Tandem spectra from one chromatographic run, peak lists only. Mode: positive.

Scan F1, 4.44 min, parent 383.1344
[383.129:100] [366.159:23] [366.122:21] [365.172:32] [365.122:49] [351.111:29] [347.150:27] [347.113:28] [337.131:33] [319.119:33] [305.104:50] [301.108:30] [291.124:27] [287.093:28] [273.113:22] [259.096:37] [245.081:22] [241.087:24] [231.102:43] [219.102:22] [217.086:35] [215.107:35] [213.092:24] [199.112:25] [175.076:22] [173.097:29] [159.081:22] [157.102:22]

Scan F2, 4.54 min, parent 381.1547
[381.157:100] [364.143:17] [363.149:42] [363.106:31] [349.138:39] [345.137:26] [335.153:15] [335.113:17] [331.121:17] [321.140:17] [317.139:32] [317.105:16] [303.126:27] [303.087:13] [299.130:14] [289.110:20] [285.113:22] [275.092:16] [271.133:13] [257.117:18] [257.082:15] [239.107:14] [231.103:16] [229.123:17] [215.108:20] [201.091:18] [187.076:14] [157.102:14]

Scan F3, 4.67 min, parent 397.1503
[397.153:100] [380.135:25] [379.141:47] [365.130:29] [362.129:20] [361.126:30] [337.131:20] [333.135:33] [319.116:34] [315.123:26] [301.108:41] [287.129:30] [273.113:42] [269.117:19] [259.098:23] [255.102:24] [245.119:23] [241.087:24] [231.102:23] [229.123:21] [227.107:20] [215.107:19] [213.091:28] [203.107:22] [203.070:19] [189.092:19] [185.097:23] [173.097:19]

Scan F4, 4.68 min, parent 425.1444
[425.141:100] [407.131:20] [393.166:13] [393.119:19] [379.140:11] [375.113:13] [361.129:16] [347.115:23] [343.155:10] [343.118:10] [333.136:10] [329.103:14] [319.120:11] [315.125:14] [311.129:10] [301.109:18] [297.113:11] [287.130:13] [285.112:13] [283.133:11] [273.113:14] [255.102:14] [241.087:11] [229.123:12] [227.108:15] [215.107:12] [213.091:12] [157.102:11]

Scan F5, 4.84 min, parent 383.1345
[366.161:64] [365.121:100] [351.108:66] [347.113:70] [337.129:71] [333.094:66] [319.119:89] [305.103:96] [301.144:62] [291.124:65] [287.124:83] [287.092:79] [273.113:71] [259.134:74] [259.097:99] [245.117:68] [245.080:80] [241.087:62] [231.101:91] [217.086:64] [215.107:96] [213.092:67] [203.071:62] [201.091:66] [199.112:62] [189.092:86] [175.076:68] [173.097:69]

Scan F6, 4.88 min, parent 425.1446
[425.142:100] [407.182:12] [407.129:23] [393.165:12] [393.117:16] [389.123:11] [379.142:11] [375.109:12] [361.129:18] [347.154:13] [347.114:22] [333.136:12] [329.139:11] [329.103:16] [319.119:11] [315.124:14] [301.108:21] [287.130:11] [287.092:11] [285.113:12] [283.134:13] [283.097:12] [259.097:11] [257.118:11] [255.103:17] [227.108:15] [213.092:11] [197.097:13]

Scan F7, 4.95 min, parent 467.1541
[467.152:100] [449.199:7] [449.134:19] [435.128:17] [413.163:7] [403.140:8] [389.126:10] [371.152:7] [361.131:8] [357.136:8] [343.155:8] [343.118:12] [329.104:9] [325.144:7] [325.109:7] [315.124:9] [311.092:10] [297.112:11] [281.118:7] [269.119:8] [257.116:7] [255.103:10] [245.118:7] [223.114:7] [215.107:7] [213.091:7] [183.118:7] [157.101:7]

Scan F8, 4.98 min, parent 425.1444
[425.141:100] [408.173:12] [407.136:14] [393.171:14] [393.123:13] [389.124:14] [375.107:18] [361.128:18] [347.115:20] [333.134:16] [329.141:14] [329.103:17] [319.121:14] [315.125:13] [301.145:14] [301.108:20] [287.129:13] [287.093:12] [283.097:15] [273.113:17] [269.118:16] [257.118:13] [255.102:15] [241.087:14] [227.108:21] [213.091:15] [211.113:15] [197.096:11]

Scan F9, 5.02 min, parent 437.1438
[437.139:100] [419.183:9] [419.124:11] [405.162:6] [405.115:12] [401.160:5] [391.137:6] [387.145:6] [377.123:5] [373.127:6] [359.150:6] [359.112:8] [355.115:6] [345.095:5] [341.137:7] [341.100:5] [327.121:6] [323.127:6] [299.127:6] [299.091:5] [295.130:5] [285.110:8] [271.095:5] [255.137:5] [243.101:7] [227.105:5] [213.091:5] [173.096:5]

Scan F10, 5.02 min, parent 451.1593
[451.164:100] [433.152:11] [419.138:10] [405.158:6] [401.128:7] [391.143:6] [387.146:6] [373.132:7] [359.115:5] [355.119:6] [345.136:4] [341.140:4] [341.102:4] [327.124:6] [313.145:4] [309.112:6] [299.129:4] [295.133:6] [285.114:5] [269.118:5] [267.103:5] [255.102:4] [241.086:4] [227.107:4] [223.113:4] [211.113:4] [203.106:4] [109.065:4]

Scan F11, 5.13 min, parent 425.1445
[425.139:100] [407.129:18] [393.120:11] [379.140:12] [375.111:13] [361.129:12] [347.111:18] [343.118:12] [333.136:11] [329.140:14] [329.102:17] [319.119:12] [315.124:16] [311.128:11] [301.109:16] [287.128:11] [287.092:14] [283.134:13] [273.113:13] [269.118:13] [269.081:12] [259.097:13] [255.101:15] [241.122:15] [227.108:13] [215.107:14] [213.092:13] [173.097:13]

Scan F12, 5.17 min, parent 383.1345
[366.162:67] [365.162:77] [365.121:90] [351.107:63] [347.150:59] [337.129:66] [333.136:75] [319.118:64] [305.139:86] [305.108:86] [291.124:79] [287.129:100] [287.092:64] [277.108:57] [273.113:79] [259.134:69] [259.097:61] [245.117:77] [245.081:53] [231.102:81] [227.106:58] [217.122:58] [217.087:71] [215.107:56] [203.106:69] [201.092:60] [199.112:56] [189.091:69]

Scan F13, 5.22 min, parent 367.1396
[367.136:100] [349.127:28] [335.113:18] [331.153:18] [331.116:17] [321.132:19] [317.101:15] [307.117:17] [303.158:15] [303.122:26] [289.106:24] [285.147:12] [275.129:14] [271.095:18] [261.111:21] [257.117:18] [247.096:19] [243.139:12] [243.102:20] [229.121:13] [229.086:20] [215.107:20] [203.106:12] [201.092:22] [199.113:12] [189.091:12] [173.096:15] [145.101:13]

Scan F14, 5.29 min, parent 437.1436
[437.137:100] [420.171:6] [419.182:10] [419.124:15] [405.166:9] [401.159:7] [391.140:5] [387.149:7] [373.166:6] [359.152:5] [359.114:9] [345.137:7] [341.140:10] [331.121:6] [327.125:8] [313.144:7] [313.108:5] [295.133:6] [285.149:6] [281.117:6] [269.117:6] [267.139:6] [267.101:7] [253.122:6] [253.087:5] [243.102:6] [239.107:6] [225.092:6]

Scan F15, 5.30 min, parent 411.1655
[394.156:90] [393.158:98] [379.146:58] [361.128:92] [347.152:66] [347.114:50] [343.120:60] [333.135:85] [315.124:100] [305.139:51] [305.103:53] [301.108:74] [297.113:67] [287.129:86] [287.092:64] [273.113:71] [269.117:78] [259.098:50] [255.103:55] [245.118:71] [241.124:59] [241.086:54] [231.102:57] [227.107:78] [217.086:55] [213.092:58] [201.091:64] [175.076:53]

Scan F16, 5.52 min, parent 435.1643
[417.156:100] [417.114:40] [403.144:94] [399.143:42] [389.160:66] [385.129:35] [375.150:61] [371.150:55] [361.132:35] [357.135:82] [353.141:32] [343.121:43] [339.124:50] [329.140:58] [325.144:33] [315.124:32] [311.129:62] [297.114:46] [295.133:33] [283.133:42] [269.118:47] [265.125:37] [255.103:36] [251.108:46] [237.129:32] [209.097:35] [169.102:33] [157.102:37]

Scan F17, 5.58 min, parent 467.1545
[449.188:66] [435.177:64] [435.128:79] [432.172:65] [407.135:83] [399.147:74] [389.124:97] [371.150:100] [371.110:56] [361.131:68] [357.134:52] [353.140:52] [329.140:54] [329.102:55] [325.143:57] [311.129:78] [311.093:55] [301.109:51] [299.128:52] [297.149:60] [281.118:52] [271.134:66] [271.097:52] [269.118:58] [241.122:65] [239.107:60] [223.113:53] [185.097:60]

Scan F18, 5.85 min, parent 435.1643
[435.170:100] [417.153:11] [403.139:9] [385.131:4] [375.145:4] [371.152:5] [357.136:5] [353.138:3] [343.119:4] [339.123:4] [329.141:4] [325.144:4] [315.123:4] [311.129:5] [299.128:3] [297.150:4] [283.133:4] [269.118:5] [265.122:5] [255.102:4] [251.108:3] [241.123:4] [227.107:5] [215.107:3] [211.112:4] [195.117:3] [163.076:3] [159.081:4]

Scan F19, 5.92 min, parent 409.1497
[409.147:100] [391.183:10] [391.132:10] [377.118:8] [373.165:7] [363.143:7] [359.152:9] [349.128:9] [345.134:10] [331.155:9] [331.117:12] [327.159:7] [313.144:8] [313.108:8] [303.123:10] [299.127:7] [285.148:8] [285.112:11] [271.133:11] [271.100:8] [257.118:8] [243.138:7] [243.101:8] [229.123:9] [215.108:9] [213.127:7] [201.091:7] [173.096:7]

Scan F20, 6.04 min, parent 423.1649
[423.171:100] [405.154:12] [391.137:12] [373.129:9] [363.147:14] [359.150:12] [345.134:16] [327.160:10] [327.122:13] [317.140:12] [313.145:10] [313.108:12] [299.128:18] [285.113:11] [281.118:10] [271.134:11] [267.102:9] [257.119:10] [255.139:8] [253.123:9] [243.103:12] [241.123:8] [239.107:11] [229.123:8] [213.092:8] [211.112:9] [197.097:9] [119.086:8]

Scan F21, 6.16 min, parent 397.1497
[397.147:100] [365.119:31] [337.129:25] [333.167:29] [333.136:31] [319.155:35] [319.118:45] [305.135:27] [305.108:29] [301.144:43] [301.107:36] [291.122:27] [287.128:29] [287.093:25] [277.106:28] [273.113:35] [259.135:28] [259.098:31] [245.118:36] [241.123:29] [231.102:39] [227.107:28] [217.087:27] [203.107:28] [199.112:26] [187.112:25] [173.097:24] [171.117:26]

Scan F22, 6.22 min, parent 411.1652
[411.171:100] [393.152:29] [379.138:34] [365.165:28] [361.129:23] [351.143:31] [347.150:28] [333.134:53] [319.154:27] [319.118:33] [315.123:38] [305.140:25] [301.144:27] [301.107:33] [291.125:25] [287.129:33] [273.112:49] [269.117:25] [259.134:27] [259.096:29] [255.102:31] [245.117:32] [241.123:27] [241.085:28] [227.107:31] [213.090:27] [199.111:28] [157.101:24]

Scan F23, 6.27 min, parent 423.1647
[423.170:100] [405.149:15] [391.140:15] [387.142:9] [377.160:10] [373.126:13] [359.151:11] [345.134:22] [331.154:9] [331.119:11] [327.160:10] [327.123:14] [317.139:10] [313.145:10] [299.128:22] [285.113:15] [271.133:11] [267.139:11] [267.101:9] [257.118:15] [241.123:11] [239.108:14] [229.123:9] [225.093:12] [215.107:10] [213.092:9] [199.112:10] [173.097:9]

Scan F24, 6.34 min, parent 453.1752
[453.180:100] [435.166:13] [421.150:15] [403.141:15] [393.156:9] [375.144:20] [357.171:12] [357.133:13] [343.155:10] [343.117:14] [339.122:10] [329.138:19] [325.108:10] [315.124:15] [311.128:12] [301.145:10] [301.107:10] [297.113:14] [287.129:15] [283.133:14] [283.097:14] [273.113:10] [269.117:14] [255.138:10] [255.102:11] [231.101:11] [227.107:14] [197.097:10]

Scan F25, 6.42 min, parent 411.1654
[411.171:100] [394.155:26] [393.154:41] [379.138:33] [361.125:41] [351.145:27] [333.134:65] [319.118:30] [315.123:40] [301.144:25] [301.108:38] [287.128:36] [273.148:24] [273.112:46] [269.118:27] [259.097:33] [255.103:41] [245.116:35] [241.087:24] [231.102:27] [229.123:25] [227.107:39] [215.107:24] [213.092:27] [203.106:28] [201.091:26] [189.091:23] [173.096:26]

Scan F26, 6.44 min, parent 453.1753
[453.180:100] [435.164:22] [421.151:14] [403.139:13] [375.145:17] [357.172:14] [357.133:20] [347.149:12] [343.154:13] [343.119:12] [339.159:11] [329.139:20] [315.124:17] [311.128:13] [301.145:11] [301.107:11] [297.149:12] [297.111:13] [287.129:15] [283.133:13] [283.096:14] [269.117:12] [265.122:12] [255.102:13] [253.124:10] [245.118:13] [243.102:11] [213.092:14]

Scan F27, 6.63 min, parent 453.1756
[453.180:100] [435.159:8] [421.148:18] [389.161:8] [375.144:18] [361.129:13] [357.133:12] [343.118:12] [339.161:8] [329.139:12] [315.124:15] [311.165:9] [311.129:9] [301.108:11] [297.149:9] [297.112:12] [287.129:14] [283.133:12] [271.134:9] [269.155:9] [269.117:14] [241.123:10] [231.103:9] [227.107:9] [225.128:8] [215.107:10] [201.091:10] [167.071:8]

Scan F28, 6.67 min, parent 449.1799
[431.168:100] [417.157:68] [413.156:40] [403.179:36] [399.145:60] [389.160:58] [371.149:88] [357.171:39] [353.139:67] [343.153:38] [329.140:51] [325.144:48] [311.129:57] [297.149:41] [297.113:37] [283.133:36] [279.139:59] [271.134:39] [267.137:41] [265.124:37] [255.102:41] [239.108:36] [237.128:40] [231.102:44] [227.107:40] [223.112:38] [199.112:37] [157.101:40]

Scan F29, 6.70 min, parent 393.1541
[393.152:100] [375.186:14] [375.138:12] [361.128:10] [357.170:9] [343.154:12] [333.134:13] [329.174:10] [315.159:16] [315.123:17] [301.144:12] [301.107:9] [297.148:10] [297.112:10] [287.164:12] [287.128:14] [283.133:12] [283.096:8] [273.112:11] [269.154:9] [269.117:13] [255.137:9] [255.103:11] [241.123:17] [237.127:8] [227.107:14] [173.096:8] [157.101:9]

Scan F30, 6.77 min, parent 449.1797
[431.166:100] [417.154:74] [403.176:33] [399.143:50] [389.161:41] [385.164:54] [371.187:36] [353.138:47] [343.155:38] [339.160:33] [339.123:32] [325.144:55] [325.107:32] [311.131:38] [307.133:41] [297.150:54] [297.114:33] [293.117:36] [283.134:36] [279.141:33] [269.117:45] [265.125:33] [255.140:32] [253.123:36] [241.122:37] [237.128:40] [215.107:40] [173.096:35]

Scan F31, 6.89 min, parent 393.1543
[393.152:100] [375.184:15] [375.140:12] [361.165:9] [361.128:12] [343.154:12] [329.171:10] [329.138:10] [315.157:13] [315.128:12] [301.144:8] [301.107:10] [297.147:11] [297.111:9] [287.163:9] [287.127:8] [283.132:10] [273.113:10] [269.150:10] [269.119:11] [259.132:8] [255.138:8] [255.103:13] [241.123:9] [227.108:12] [213.127:8] [171.117:8] [157.102:8]

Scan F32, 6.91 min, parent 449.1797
[431.165:100] [417.155:80] [371.189:35] [371.149:47] [357.135:38] [353.176:36] [353.139:40] [343.154:48] [339.161:50] [329.139:40] [325.143:54] [311.164:37] [311.128:57] [311.092:36] [307.134:41] [297.151:48] [283.133:40] [265.123:46] [255.139:40] [255.102:37] [241.122:40] [239.107:43] [237.128:39] [225.128:35] [209.096:37] [199.112:36] [157.101:36] [131.086:35]

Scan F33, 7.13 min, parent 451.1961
[451.201:100] [433.187:21] [419.172:21] [401.161:20] [387.143:13] [377.162:13] [373.167:29] [359.150:16] [355.154:28] [341.138:15] [331.154:16] [331.117:12] [327.160:23] [327.124:14] [323.129:17] [313.144:33] [309.148:18] [299.164:13] [295.133:23] [285.112:20] [281.119:14] [271.133:18] [267.138:15] [257.119:13] [241.123:16] [239.106:14] [225.128:15] [215.107:17]

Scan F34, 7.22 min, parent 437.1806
[437.186:100] [419.169:11] [405.155:11] [387.183:9] [387.140:14] [377.161:9] [373.165:10] [359.151:12] [345.135:11] [341.138:11] [331.154:11] [327.124:12] [317.139:8] [313.143:16] [299.128:11] [285.148:10] [285.112:11] [281.118:9] [271.133:11] [267.102:8] [257.118:8] [255.138:9] [253.122:14] [239.106:11] [231.102:11] [215.107:10] [211.112:11] [173.097:8]

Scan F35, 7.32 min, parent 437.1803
[437.184:100] [419.172:9] [405.155:14] [387.145:10] [377.162:8] [359.150:13] [345.134:9] [341.176:8] [341.139:9] [331.154:8] [327.159:10] [327.122:11] [317.140:10] [299.129:9] [285.113:11] [281.116:12] [271.133:8] [267.139:9] [257.118:7] [253.123:10] [239.107:8] [229.087:8] [225.129:8] [225.091:8] [211.112:8] [189.092:8] [163.076:8] [157.102:8]

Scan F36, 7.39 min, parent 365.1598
[365.158:100] [347.186:22] [347.149:25] [333.134:25] [319.156:22] [315.123:14] [305.139:28] [301.147:31] [291.123:22] [287.164:19] [287.128:27] [273.149:16] [273.114:18] [269.117:15] [259.133:24] [255.102:15] [245.154:14] [245.118:21] [241.123:17] [227.108:21] [217.122:13] [213.127:19] [213.091:21] [203.107:20] [199.112:19] [185.097:18] [171.117:18] [157.102:15]

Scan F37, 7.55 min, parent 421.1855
[403.174:93] [389.164:97] [375.179:55] [371.150:76] [361.166:43] [357.170:50] [347.149:40] [343.155:100] [329.175:48] [329.138:64] [325.181:41] [325.144:60] [315.159:55] [311.127:66] [301.145:43] [297.150:77] [297.113:41] [283.133:85] [269.154:43] [265.122:52] [255.139:79] [251.107:39] [241.122:81] [213.091:38] [211.112:38] [209.097:38] [195.117:37] [135.081:38]

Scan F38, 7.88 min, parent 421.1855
[403.173:55] [389.157:100] [375.182:52] [371.148:60] [361.165:53] [361.128:52] [357.170:54] [343.191:52] [343.154:89] [329.176:70] [329.138:56] [325.143:82] [315.159:44] [311.163:44] [311.128:74] [301.144:55] [297.150:77] [283.133:72] [271.133:48] [269.153:52] [269.117:72] [255.139:72] [241.123:88] [237.128:55] [213.128:51] [213.091:45] [197.133:46] [195.118:51]

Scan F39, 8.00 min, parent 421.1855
[421.191:100] [403.175:12] [389.159:14] [371.149:11] [361.167:9] [353.138:7] [347.150:7] [343.153:14] [329.139:14] [325.143:8] [315.160:7] [311.129:9] [301.143:8] [297.148:8] [283.134:9] [269.154:8] [269.118:12] [265.123:8] [255.138:11] [251.108:7] [241.122:11] [227.108:9] [215.107:8] [213.091:7] [211.113:9] [187.112:7] [173.096:7] [171.117:7]

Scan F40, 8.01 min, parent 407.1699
[407.168:100] [375.182:12] [375.142:15] [357.170:8] [347.151:9] [329.174:9] [329.139:14] [315.158:9] [315.123:10] [311.165:10] [301.145:11] [297.149:11] [297.112:9] [287.128:10] [283.133:9] [269.154:11] [269.116:10] [255.138:12] [255.103:8] [241.123:11] [227.107:9] [225.127:8] [223.112:10] [213.127:10] [213.092:9] [185.096:9] [183.117:7] [157.102:8]

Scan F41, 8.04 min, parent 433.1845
[417.191:85] [403.177:87] [385.165:83] [375.183:49] [375.142:54] [357.169:85] [343.153:63] [339.159:79] [329.175:58] [325.144:100] [315.159:59] [315.123:62] [311.165:59] [311.130:60] [297.150:86] [287.129:48] [283.133:60] [279.138:59] [269.154:60] [269.118:56] [255.139:55] [251.107:59] [241.123:61] [215.106:50] [213.128:58] [201.091:47] [187.111:47] [159.081:49]

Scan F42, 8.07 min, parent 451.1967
[391.175:73] [374.166:52] [373.165:100] [359.188:53] [359.148:56] [355.154:89] [341.173:58] [341.139:85] [327.159:72] [323.128:77] [317.139:56] [313.180:54] [313.144:95] [299.127:60] [295.134:87] [281.153:71] [281.117:66] [267.138:59] [253.124:83] [239.107:66] [213.092:60] [199.113:52] [187.112:53] [157.102:53] [151.075:68] [109.065:55] [105.070:55] [97.065:70]

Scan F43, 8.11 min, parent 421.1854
[421.191:100] [403.174:11] [389.159:12] [375.181:7] [371.149:8] [361.165:11] [343.191:8] [343.155:16] [329.175:10] [329.138:10] [315.161:7] [315.126:7] [311.129:13] [301.144:10] [297.149:12] [283.168:7] [283.134:13] [269.118:10] [265.123:9] [251.108:7] [243.138:7] [241.123:11] [239.143:7] [237.128:9] [215.108:7] [213.128:7] [185.097:7] [173.096:8]

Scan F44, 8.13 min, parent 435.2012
[435.205:100] [418.195:12] [417.192:19] [403.178:17] [385.164:11] [367.153:13] [357.170:25] [343.155:21] [339.160:21] [329.174:10] [325.145:16] [315.159:11] [311.163:15] [307.132:11] [297.149:21] [297.113:14] [283.133:17] [269.153:13] [255.139:11] [251.143:14] [227.107:10] [225.128:10] [211.113:13] [199.112:11] [187.112:11] [173.097:12] [157.101:12] [151.076:12]

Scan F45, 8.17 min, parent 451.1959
[433.186:55] [419.167:56] [416.176:51] [401.157:49] [373.164:81] [359.148:56] [355.192:53] [355.155:62] [341.139:80] [331.155:64] [327.159:65] [299.162:50] [299.128:100] [285.148:54] [285.114:50] [281.151:47] [281.118:71] [267.139:59] [253.122:73] [243.139:62] [241.121:47] [239.144:55] [229.123:48] [219.102:49] [215.108:54] [177.091:55] [173.096:48] [121.101:47]

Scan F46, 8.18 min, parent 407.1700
[407.168:100] [389.198:10] [389.158:9] [375.184:12] [375.143:10] [357.171:10] [357.133:8] [347.149:11] [329.175:13] [329.139:17] [315.160:12] [315.123:10] [311.165:13] [301.145:8] [297.149:10] [297.113:10] [287.129:11] [283.134:8] [269.155:10] [269.118:14] [255.138:16] [251.143:8] [251.107:10] [241.123:10] [231.102:8] [227.108:11] [223.113:9] [171.117:8]

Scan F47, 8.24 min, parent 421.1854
[421.190:100] [403.174:9] [389.159:12] [371.189:6] [371.148:9] [361.202:5] [357.171:6] [347.149:7] [343.154:15] [329.175:6] [315.160:9] [311.128:12] [301.144:11] [297.148:8] [287.127:6] [283.168:6] [283.133:16] [269.118:14] [255.139:6] [241.123:9] [239.143:6] [231.104:6] [223.112:8] [215.107:6] [203.107:6] [199.112:7] [189.091:6] [109.065:6]

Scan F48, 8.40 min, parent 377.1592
[377.157:100] [359.186:13] [345.171:12] [345.132:9] [331.191:7] [327.159:11] [317.175:8] [317.139:11] [313.181:7] [299.165:14] [299.128:11] [285.148:12] [285.113:10] [281.154:9] [271.170:9] [271.134:11] [267.138:8] [257.155:12] [257.117:11] [253.159:8] [243.139:7] [239.106:7] [229.123:11] [225.128:8] [215.107:10] [211.148:9] [171.116:7] [119.086:7]

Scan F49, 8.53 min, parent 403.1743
[403.173:100] [385.202:6] [385.162:4] [371.189:4] [371.148:5] [367.191:4] [343.190:4] [343.154:5] [325.179:4] [325.143:4] [311.165:6] [311.129:4] [297.182:3] [297.149:3] [283.133:5] [269.119:4] [265.159:4] [265.122:4] [251.108:4] [241.123:3] [225.090:3] [223.113:3] [199.113:3] [195.116:4] [187.112:3] [183.117:4] [179.107:3] [109.065:3]

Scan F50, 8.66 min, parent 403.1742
[403.173:100] [385.203:6] [385.161:4] [371.149:6] [367.190:3] [357.169:3] [353.178:3] [353.137:3] [343.154:3] [325.180:6] [325.145:4] [311.126:5] [307.170:4] [297.149:5] [279.138:4] [273.150:3] [267.139:5] [265.159:5] [265.123:5] [251.144:3] [251.107:4] [241.158:3] [241.124:3] [237.164:3] [225.128:4] [223.112:3] [211.111:3] [199.112:3]

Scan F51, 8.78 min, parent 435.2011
[417.186:56] [403.175:73] [389.197:70] [386.163:54] [385.166:100] [375.181:91] [371.187:60] [357.208:58] [357.170:92] [343.192:64] [343.155:87] [339.160:59] [329.175:63] [325.144:94] [315.160:57] [311.165:94] [297.150:69] [283.134:84] [283.099:54] [269.153:72] [255.138:68] [227.108:59] [223.113:56] [213.091:64] [187.112:79] [171.117:56] [123.081:59] [109.065:54]

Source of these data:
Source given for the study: environmental samples
Mass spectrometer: Q Exactive
Setting: Station M
Extract: solid phase extraction (PPL), methanol
Material: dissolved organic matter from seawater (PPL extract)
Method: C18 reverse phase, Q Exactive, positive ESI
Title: Lab ETNP 2017 and 2018
Tags: DOM, marine metabolomes
